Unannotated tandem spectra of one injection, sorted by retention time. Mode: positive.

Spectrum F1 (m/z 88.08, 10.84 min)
{"moz": [70.065, 71.069], "I": [100, 3]}

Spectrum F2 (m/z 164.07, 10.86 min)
{"moz": [61.011, 73.011, 82.014, 87.044, 100.024, 101.006, 118.035, 119.016, 123.041, 141.051, 147.048], "I": [54, 11, 4, 23, 100, 11, 67, 33, 10, 7, 83]}

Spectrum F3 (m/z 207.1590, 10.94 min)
{"moz": [55.055, 57.070, 83.060, 89.060, 101.096, 124.087, 133.086, 151.096, 165.113], "I": [16, 30, 4, 100, 15, 8, 22, 7, 10]}

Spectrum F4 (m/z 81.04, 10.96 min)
{"moz": [53.998, 54.034, 77.890], "I": [23, 100, 3]}

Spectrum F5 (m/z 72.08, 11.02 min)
{"moz": [55.054, 57.058, 62.253, 72.081], "I": [29, 14, 1, 100]}

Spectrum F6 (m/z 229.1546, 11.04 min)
{"moz": [58.065, 60.081, 68.049, 70.065, 96.080, 114.054, 132.065, 142.087, 229.153], "I": [10, 5, 3, 89, 5, 4, 3, 26, 100]}

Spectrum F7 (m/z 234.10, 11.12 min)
{"moz": [62.929, 144.993, 169.872, 187.883, 198.077, 210.900], "I": [38, 13, 5, 100, 7, 49]}

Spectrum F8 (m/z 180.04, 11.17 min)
{"moz": [56.965, 97.991, 105.034, 116.003], "I": [100, 13, 4, 15]}

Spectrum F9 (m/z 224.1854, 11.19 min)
{"moz": [57.070, 89.060, 133.086, 151.096, 162.112, 163.115, 207.159, 212.096], "I": [4, 11, 5, 7, 100, 9, 8, 17]}

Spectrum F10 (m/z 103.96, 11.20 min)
{"moz": [57.034, 58.065, 86.060], "I": [15, 100, 21]}

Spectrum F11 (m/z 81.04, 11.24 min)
{"moz": [53.998, 54.034, 70.957], "I": [30, 100, 3]}

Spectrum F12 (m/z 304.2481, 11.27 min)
{"moz": [53.002, 55.054, 69.070, 111.116, 199.169], "I": [5, 9, 65, 100, 10]}

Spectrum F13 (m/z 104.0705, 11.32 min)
{"moz": [57.034, 58.066, 73.927, 86.060, 104.070], "I": [5, 100, 4, 20, 39]}

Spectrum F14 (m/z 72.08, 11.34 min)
{"moz": [55.055, 57.058, 60.422, 72.081], "I": [31, 18, 1, 100]}

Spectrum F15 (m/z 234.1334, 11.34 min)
{"moz": [62.929, 74.096, 121.967, 144.981, 144.993, 162.112, 187.883, 189.076, 189.123, 199.169, 203.137, 207.159, 210.900, 212.096, 213.099], "I": [27, 3, 11, 4, 8, 26, 69, 4, 3, 8, 27, 8, 33, 100, 4]}

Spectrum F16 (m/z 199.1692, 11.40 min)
{"moz": [53.002, 55.054, 69.070, 83.085, 111.116], "I": [10, 16, 100, 3, 64]}

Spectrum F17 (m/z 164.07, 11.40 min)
{"moz": [82.014, 100.024, 118.035, 123.041, 141.051], "I": [7, 100, 78, 14, 10]}

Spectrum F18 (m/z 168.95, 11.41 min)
{"moz": [53.069, 62.982, 100.075, 127.083, 128.953], "I": [6, 11, 12, 7, 100]}

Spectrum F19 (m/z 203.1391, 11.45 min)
{"moz": [56.050, 58.065, 67.054, 70.065, 84.080, 98.096, 112.112, 128.953, 129.138, 130.087, 143.117, 161.128, 203.138], "I": [4, 4, 6, 12, 100, 44, 32, 8, 28, 11, 17, 10, 57]}

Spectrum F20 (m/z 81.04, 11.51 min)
{"moz": [53.998, 54.034, 60.908], "I": [25, 100, 4]}

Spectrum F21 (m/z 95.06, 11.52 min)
{"moz": [53.998, 54.034, 68.050, 95.060], "I": [82, 50, 24, 100]}

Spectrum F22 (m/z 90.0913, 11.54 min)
{"moz": [70.065, 72.081, 90.091], "I": [10, 100, 53]}

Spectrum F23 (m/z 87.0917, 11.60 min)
{"moz": [53.039, 58.065, 70.065, 87.092], "I": [12, 4, 100, 15]}

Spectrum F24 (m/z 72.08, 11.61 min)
{"moz": [53.039, 55.055, 57.057, 72.081], "I": [1, 32, 18, 100]}

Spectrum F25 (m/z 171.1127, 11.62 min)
{"moz": [55.054, 57.058, 72.045, 84.080, 89.071, 108.081, 111.092, 125.108, 171.114], "I": [6, 12, 13, 8, 7, 14, 4, 100, 86]}

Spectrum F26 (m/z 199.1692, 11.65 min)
{"moz": [53.002, 55.054, 69.070, 111.116], "I": [9, 15, 100, 73]}

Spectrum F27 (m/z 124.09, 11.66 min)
{"moz": [83.061, 114.948, 124.086], "I": [27, 6, 100]}

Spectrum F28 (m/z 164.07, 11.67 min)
{"moz": [82.014, 100.024, 118.035, 123.040, 141.051], "I": [7, 100, 76, 18, 9]}

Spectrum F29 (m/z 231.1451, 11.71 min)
{"moz": [67.054, 84.081, 85.065, 86.097, 109.076, 126.102, 127.087, 130.087, 144.113, 214.120, 231.147], "I": [8, 100, 3, 4, 12, 12, 25, 4, 11, 8, 92]}

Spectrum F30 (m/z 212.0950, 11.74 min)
{"moz": [53.002, 58.065, 59.050, 72.081, 84.080, 86.096, 88.075, 90.091, 123.011, 168.068, 212.096], "I": [2, 16, 3, 13, 1, 1, 5, 9, 15, 5, 100]}

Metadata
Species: Homo sapiens
Mass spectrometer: Q Exactive
Preparation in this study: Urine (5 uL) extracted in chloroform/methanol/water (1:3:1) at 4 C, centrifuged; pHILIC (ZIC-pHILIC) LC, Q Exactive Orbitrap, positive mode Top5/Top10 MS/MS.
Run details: extract: chloroform/methanol/water (1:3:1); material: urine; method: pHILIC, Q Exactive, positive mode MS/MS; smoking: NonSmoker; clinical group: resistant hypertension patients
Data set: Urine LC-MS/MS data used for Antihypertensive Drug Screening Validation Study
